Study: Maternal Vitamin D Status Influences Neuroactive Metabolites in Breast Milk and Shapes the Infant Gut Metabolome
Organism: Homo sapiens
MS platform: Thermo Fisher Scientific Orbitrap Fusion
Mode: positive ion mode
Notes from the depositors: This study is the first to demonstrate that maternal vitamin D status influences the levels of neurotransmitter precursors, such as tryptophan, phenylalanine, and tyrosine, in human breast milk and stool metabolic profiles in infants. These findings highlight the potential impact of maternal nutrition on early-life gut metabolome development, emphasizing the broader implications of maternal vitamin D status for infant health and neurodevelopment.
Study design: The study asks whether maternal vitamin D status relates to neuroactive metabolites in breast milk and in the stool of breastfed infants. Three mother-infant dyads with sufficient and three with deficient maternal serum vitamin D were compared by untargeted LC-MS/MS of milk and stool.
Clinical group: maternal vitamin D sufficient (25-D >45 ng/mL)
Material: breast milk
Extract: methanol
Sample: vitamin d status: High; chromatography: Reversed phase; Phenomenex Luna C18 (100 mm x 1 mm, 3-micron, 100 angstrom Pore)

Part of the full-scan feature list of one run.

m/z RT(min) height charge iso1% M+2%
290.081 16.86 1.6e5 1 11 -
186.956 16.89 3.8e5 - - -
111.020 16.98 2.6e5 - - -
111.020 17.06 2.6e5 - - -
186.956 17.07 4.2e5 - - -
129.055 17.11 1.1e5 - - -
111.020 17.17 2.8e5 - - -
113.964 17.17 2.7e5 - - -
113.964 17.20 2.7e5 - - -
186.956 17.23 4.7e5 - - -
186.185 17.25 1.5e5 - - -
129.055 17.28 1.2e5 - - -
113.964 17.34 2.8e5 - - -
129.055 17.47 1.1e5 - - -
129.055 17.56 1.2e5 - - -
186.956 17.61 4.4e5 - - -
192.138 17.66 1.3e5 1 13 -
129.055 17.72 1.1e5 - - -
186.956 17.74 4.4e5 - - -
113.964 17.74 2.5e5 - - -
169.977 17.74 1.7e5 1 5 -
154.990 17.75 3.0e5 - - -
156.991 17.75 1.7e5 - - -
181.122 17.77 1.6e5 - - -
186.956 17.86 4.2e5 - - -
129.055 17.89 1.1e5 - - -
186.956 17.93 4.6e5 - - -
111.020 18.08 3.2e5 - - -
186.956 18.08 4.5e5 - - -
158.154 18.13 3.1e5 1 10 -
129.055 18.21 1.1e5 - - -
111.020 18.23 3.1e5 - - -
186.956 18.30 4.4e5 - - -
129.055 18.31 1.1e5 - - -
129.055 18.35 1.1e5 - - -
249.206 18.41 1.3e5 1 15 -
111.020 18.42 3.4e5 - - -
294.751 18.48 1.8e5 2 32 -
129.055 18.48 1.1e5 - - -
129.055 18.54 1.2e5 - - -
111.020 18.65 3.2e5 - - -
129.055 18.70 1.1e5 - - -
186.956 18.73 4.5e5 - - -
112.018 18.74 1.4e5 - - -
129.055 18.76 1.1e5 - - -
156.991 18.79 1.6e5 - - -
129.055 18.82 1.2e5 - - -
383.175 18.88 2.2e5 1 21 -
393.297 18.88 2.7e5 1 25 -
285.066 18.90 2.9e5 - - -
129.055 19.00 1.2e5 - - -
111.020 19.11 3.4e5 - - -
186.956 19.13 4.1e5 - - -
129.055 19.14 1.1e5 - - -
190.134 19.28 1.5e5 1 12 -
129.055 19.28 1.2e5 - - -
129.055 19.30 1.2e5 - - -
209.154 19.31 1.5e5 1 14 -
186.956 19.32 4.2e5 - - -
186.956 19.38 3.9e5 - - -
129.055 19.41 1.2e5 - - -
186.956 19.44 4.1e5 - - -
111.020 19.45 3.4e5 - - -
311.185 19.49 2.1e5 1 19 -
331.002 19.61 2.6e5 - - -
186.956 19.62 3.8e5 - - -
129.055 19.62 1.2e5 - - -
327.008 19.63 8.8e5 1 10 96
129.055 19.69 1.2e5 - - -
182.009 19.80 6.1e5 1 9 10
421.317 19.80 5.1e5 1 28 -
376.259 19.82 8.1e6 1 20 2
393.285 19.82 2.5e6 - - -
236.106 19.82 1.6e5 2 28 -
398.241 19.83 6.7e5 1 24 2
237.106 19.83 2.0e5 2 22 -
394.289 19.85 5.2e5 1 11 1
186.956 19.86 3.6e5 - - -
129.055 19.89 1.1e5 - - -
129.055 20.01 1.2e5 - - -
186.956 20.03 3.9e5 - - -
129.055 20.14 1.2e5 - - -
129.055 20.17 1.2e5 - - -
129.055 20.24 1.2e5 - - -
129.055 20.31 1.2e5 - - -
186.956 20.36 3.8e5 - - -
129.055 20.38 1.3e5 - - -
186.956 20.40 3.6e5 - - -
129.055 20.41 1.3e5 - - -
111.020 20.44 3.3e5 - - -
158.961 20.47 3.2e5 - - -
186.956 20.48 3.6e5 - - -
129.055 20.49 1.3e5 - - -
186.956 20.53 3.7e5 - - -
111.020 20.55 3.2e5 - - -
198.185 20.56 4.1e5 1 12 -
129.055 20.57 1.3e5 - - -
129.055 20.64 1.3e5 - - -
186.956 20.69 3.5e5 - - -
129.055 20.70 1.3e5 - - -
111.020 20.77 3.4e5 - - -
111.020 20.83 3.3e5 - - -
129.055 20.87 1.3e5 - - -
129.055 21.11 1.5e5 - - -
129.055 21.14 1.4e5 - - -
111.020 21.16 3.3e5 - - -
158.961 21.16 2.8e5 - - -
111.020 21.24 3.1e5 - - -
129.055 21.28 1.4e5 - - -
478.292 21.32 2.8e5 1 29 4
129.055 21.38 1.4e5 - - -
520.339 21.38 1.2e5 1 29 -
129.055 21.41 1.4e5 - - -
111.020 21.48 3.2e5 - - -
129.055 21.56 1.4e5 - - -
158.961 21.57 2.6e5 - - -
371.301 21.68 1.1e5 1 21 -
129.055 21.70 1.5e5 - - -
111.020 21.72 3.3e5 - - -
147.065 21.82 1.1e5 - - -
388.342 21.84 1.7e5 - - -
129.055 21.84 1.4e5 - - -
139.988 21.89 2.7e5 - - -
147.065 21.90 1.1e5 - - -
439.237 21.91 3.1e5 1 28 -
311.126 21.91 2.2e5 1 16 39
416.373 21.91 1.7e5 1 27 -
141.983 21.91 1.1e5 - - -
313.097 21.93 2.4e5 1 14 -
147.065 22.26 1.2e5 - - -
129.055 22.27 1.6e5 - - -
111.020 22.28 3.3e5 - - -
129.055 22.36 1.6e5 - - -
371.300 22.54 1.1e5 1 20 -
129.055 22.56 1.6e5 - - -
207.101 22.58 1.6e5 2 18 -
257.211 22.58 1.2e5 1 17 -
129.055 22.65 1.6e5 - - -
111.020 22.69 3.0e5 - - -
147.065 22.80 1.2e5 - - -
267.172 22.98 2.4e5 - - -
338.342 22.98 1.7e5 - - -
147.065 22.98 1.2e5 - - -
211.180 23.04 1.5e5 - - -
147.065 23.06 1.2e5 - - -
371.301 23.09 1.2e5 1 23 -
371.304 23.11 1.2e5 1 23 -
111.020 23.19 3.2e5 - - -
111.020 23.22 3.0e5 - - -
480.308 23.23 1.2e5 1 27 -
235.169 23.27 2.5e5 1 17 -
438.297 23.32 1.6e5 1 22 4
111.020 23.33 3.3e5 - - -
147.065 23.41 1.2e5 - - -
371.304 23.55 1.3e5 - - -
371.301 23.57 1.5e5 1 21 -
295.227 23.63 1.5e5 1 20 -
195.088 23.65 1.1e5 - - -
371.301 23.67 1.2e5 - - -
371.301 23.72 1.3e5 1 23 -
111.020 23.73 3.2e5 - - -
147.065 23.81 1.3e5 - - -
371.301 23.86 1.3e5 - - -
371.301 23.91 1.3e5 - - -
295.227 23.98 1.2e5 1 21 -
399.250 24.05 2.5e5 1 19 3
363.220 24.15 3.0e5 1 14 11
371.301 24.15 1.2e5 - - -
136.022 24.28 1.3e5 - - -
313.143 24.29 1.4e5 1 20 -
371.301 24.37 1.2e5 - - -
129.055 24.42 1.8e5 - - -
371.300 24.43 1.3e5 - - -
111.020 24.47 3.7e5 - - -
136.022 24.51 1.3e5 - - -
139.988 24.52 2.3e5 - - -
111.020 24.55 3.0e5 - - -
308.188 24.55 1.4e5 - - -
195.088 24.55 1.1e5 - - -
307.190 24.56 3.0e5 - - -
371.301 24.58 1.3e5 1 22 -
147.065 24.58 1.3e5 - - -
279.159 24.75 2.7e5 1 17 -
149.023 24.75 1.8e5 1 9 -
136.022 24.80 1.3e5 - - -
371.301 24.80 1.1e5 - - -
393.297 24.82 9.1e5 1 24 3
339.158 24.82 3.0e5 1 16 35
184.986 24.83 1.3e5 1 5 39
139.988 24.84 2.6e5 - - -
371.301 24.88 1.4e5 1 20 -
139.988 24.89 2.3e5 - - -
147.065 24.91 1.3e5 - - -
129.055 24.97 1.8e5 - - -
139.988 25.03 2.2e5 - - -
371.304 25.03 1.3e5 - - -
371.301 25.05 1.2e5 - - -
283.263 25.11 1.4e5 - - -
147.065 25.12 1.2e5 - - -
482.323 25.15 4.0e5 - - -
